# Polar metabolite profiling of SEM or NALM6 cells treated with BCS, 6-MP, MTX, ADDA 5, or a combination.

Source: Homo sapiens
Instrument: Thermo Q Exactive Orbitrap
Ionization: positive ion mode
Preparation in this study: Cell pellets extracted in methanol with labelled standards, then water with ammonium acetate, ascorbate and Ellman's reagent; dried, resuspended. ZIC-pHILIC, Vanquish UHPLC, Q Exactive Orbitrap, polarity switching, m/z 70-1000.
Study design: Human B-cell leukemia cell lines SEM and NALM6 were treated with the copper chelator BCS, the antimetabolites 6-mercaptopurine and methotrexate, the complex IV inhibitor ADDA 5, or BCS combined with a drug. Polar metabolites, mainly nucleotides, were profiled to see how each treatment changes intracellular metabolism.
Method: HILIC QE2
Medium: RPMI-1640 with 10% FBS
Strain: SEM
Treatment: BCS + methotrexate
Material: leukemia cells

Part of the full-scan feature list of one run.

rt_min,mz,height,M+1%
2.09,119.086,6.7e5,-
2.09,114.103,6.2e5,-
2.09,155.129,5.2e5,-
2.09,90.055,4.0e5,-
2.09,247.130,3.9e5,-
2.09,141.114,3.9e5,-
2.09,98.068,3.7e5,-
2.09,380.164,3.5e5,-
2.09,171.124,3.4e5,-
2.09,254.211,3.4e5,-
2.09,235.130,3.3e5,-
2.09,245.151,2.8e5,-
2.09,224.151,2.6e5,-
2.09,98.074,2.4e5,-
2.09,124.096,2.4e5,-
2.09,226.130,2.4e5,-
2.09,192.138,2.3e5,-
2.09,193.122,2.2e5,-
2.09,195.138,2.1e5,-
2.09,259.130,2.1e5,-
2.12,124.082,1.8e6,-
2.12,100.063,1.6e6,-
2.12,114.037,7.1e5,-
2.12,520.334,4.0e5,-
2.12,357.087,3.9e5,-
2.12,523.359,2.4e5,-
2.12,91.054,2.3e5,-
2.14,228.196,1.5e6,-
2.14,251.185,1.0e6,-
2.14,336.155,5.4e5,-
2.14,237.169,3.9e5,-
2.14,250.063,3.2e5,-
2.14,214.180,2.5e5,-
2.17,752.556,1.8e6,50
2.17,139.074,1.8e6,-
2.17,496.340,1.8e6,23
2.17,403.124,8.4e5,-
2.17,763.596,8.3e5,-
2.17,792.588,8.2e5,-
2.17,525.375,6.5e5,-
2.17,772.619,5.8e5,-
2.17,748.577,5.2e5,-
2.17,181.159,4.8e5,-
2.17,791.563,4.5e5,-
2.17,276.195,4.5e5,-
2.17,814.686,4.3e5,-
2.17,209.154,4.0e5,-
2.17,209.092,3.7e5,-
2.17,731.605,3.2e5,-
2.17,216.196,3.1e5,-
2.17,193.159,2.5e5,-
2.17,318.054,2.4e5,-
2.17,173.082,2.3e5,-
2.17,211.169,1.9e5,-
2.19,198.185,1.8e6,-
2.19,180.175,1.7e6,-
2.19,380.036,1.6e6,-
2.19,208.170,7.7e5,-
2.19,89.071,7.0e5,-
2.19,118.065,6.8e5,-
2.19,309.126,6.8e5,-
2.19,770.600,6.4e5,-
2.19,420.331,5.9e5,-
2.19,378.075,5.5e5,-
2.19,296.131,5.3e5,-
2.19,725.529,5.1e5,-
2.19,163.148,4.8e5,-
2.19,129.066,4.8e5,-
2.19,745.556,4.4e5,-
2.19,103.050,4.2e5,-
2.19,774.635,4.0e5,-
2.19,266.172,3.6e5,-
2.19,146.092,3.6e5,-
2.19,473.084,3.1e5,-
2.19,751.543,3.1e5,-
2.19,663.453,3.1e5,-
2.19,136.112,3.0e5,-
2.19,320.070,2.8e5,-
2.19,822.635,2.8e5,-
2.19,204.088,2.7e5,-
2.19,227.164,1.8e5,-
2.22,122.096,1.4e6,-
2.22,252.098,9.3e5,-
2.22,178.123,8.7e5,-
2.22,343.295,4.3e5,-
2.22,432.280,3.9e5,-
2.22,180.102,3.0e5,-
2.22,431.101,2.9e5,-
2.22,245.103,2.8e5,-
2.22,358.368,2.3e5,-
2.22,242.175,2.1e5,-
2.22,229.199,2.0e5,-
2.22,152.093,1.7e5,-
2.24,193.061,1.6e6,-
2.24,344.227,9.5e5,-
2.24,388.253,8.3e5,-
2.24,248.103,7.1e5,-
2.24,232.108,6.7e5,-
2.24,193.144,6.0e5,-
2.24,154.990,3.6e5,-
2.24,460.203,2.9e5,-
2.24,130.159,1.9e5,-
2.27,327.201,3.1e5,-
2.27,72.044,1.7e5,-
2.29,126.066,1.7e6,-
2.29,128.082,1.6e6,-
2.29,115.087,1.6e6,-
2.29,170.092,1.3e6,-
2.29,117.066,1.3e6,-
2.29,114.066,1.3e6,-
2.29,102.066,1.1e6,-
2.29,193.108,1.1e6,-
2.29,84.056,1.0e6,-
2.29,131.082,9.7e5,-
2.29,168.113,9.4e5,-
2.29,123.067,9.0e5,-
2.29,195.088,8.4e5,-
2.29,142.061,8.4e5,-
2.29,145.097,8.4e5,-
2.29,144.077,8.3e5,-
2.29,141.077,8.2e5,-
2.29,182.093,8.2e5,-
2.29,175.098,8.2e5,-
2.29,116.082,8.1e5,-
2.29,184.108,7.2e5,-
2.29,129.102,7.2e5,-
2.29,191.093,6.8e5,-
2.29,101.107,6.7e5,-
2.29,100.051,6.6e5,-
2.29,199.119,6.0e5,-
2.29,209.103,5.9e5,-
2.29,213.098,5.8e5,-
2.29,207.124,5.7e5,-
2.29,185.103,5.7e5,-
2.29,230.175,5.6e5,-
2.29,205.108,5.5e5,-
2.29,171.088,5.3e5,-
2.29,180.088,5.2e5,-
2.29,150.066,5.2e5,-
2.29,223.119,5.1e5,-
2.29,224.114,5.1e5,-
2.29,172.072,5.0e5,-
2.29,144.113,5.0e5,-
2.29,218.104,4.8e5,-
2.29,172.108,4.7e5,-
2.29,181.072,4.6e5,-
2.29,238.130,4.5e5,-
2.29,233.115,4.3e5,-
2.29,139.061,4.3e5,-
2.29,177.077,4.2e5,-
2.29,211.119,4.2e5,-
2.29,232.119,4.1e5,-
2.29,182.104,3.8e5,-
2.29,221.103,3.8e5,-
2.29,231.124,3.7e5,-
2.29,210.099,3.7e5,-
2.29,212.114,3.7e5,-
2.29,159.113,3.6e5,-
2.29,180.077,3.5e5,-
2.29,207.088,3.4e5,-
2.29,184.170,3.3e5,-
2.29,234.135,3.2e5,-
2.29,248.114,3.1e5,-
2.29,180.113,3.1e5,-
2.29,187.098,3.0e5,-
2.29,225.098,3.0e5,-
2.29,253.118,2.5e5,-
2.29,203.093,2.4e5,-
2.29,124.077,1.7e5,-
2.32,158.154,2.9e5,-
2.32,253.104,2.2e5,-
2.32,230.092,2.1e5,-
2.34,222.032,1.3e6,-
2.34,283.175,1.3e6,-
2.34,261.134,1.1e6,-
2.34,300.201,9.1e5,-
2.34,167.073,4.2e5,-
2.34,253.081,2.4e5,-
2.34,170.096,2.3e5,-
2.34,179.064,2.3e5,-
2.34,150.128,2.1e5,-
2.36,220.072,1.3e6,-
2.36,529.048,7.5e5,-
2.36,347.084,5.8e5,-
2.36,196.108,5.7e5,-
2.36,277.081,4.7e5,-
2.36,247.119,4.2e5,-
2.36,172.133,3.5e5,-
2.36,227.103,3.3e5,-
2.36,219.057,2.7e5,-
2.39,338.098,1.5e6,-
2.39,261.087,1.1e6,-
2.39,198.149,9.8e5,-
2.39,445.052,8.7e5,-
2.39,164.082,7.8e5,-
2.39,382.123,7.7e5,-
2.39,256.175,6.9e5,-
2.39,309.108,6.1e5,-
2.39,447.096,5.8e5,-
2.39,269.113,5.6e5,-
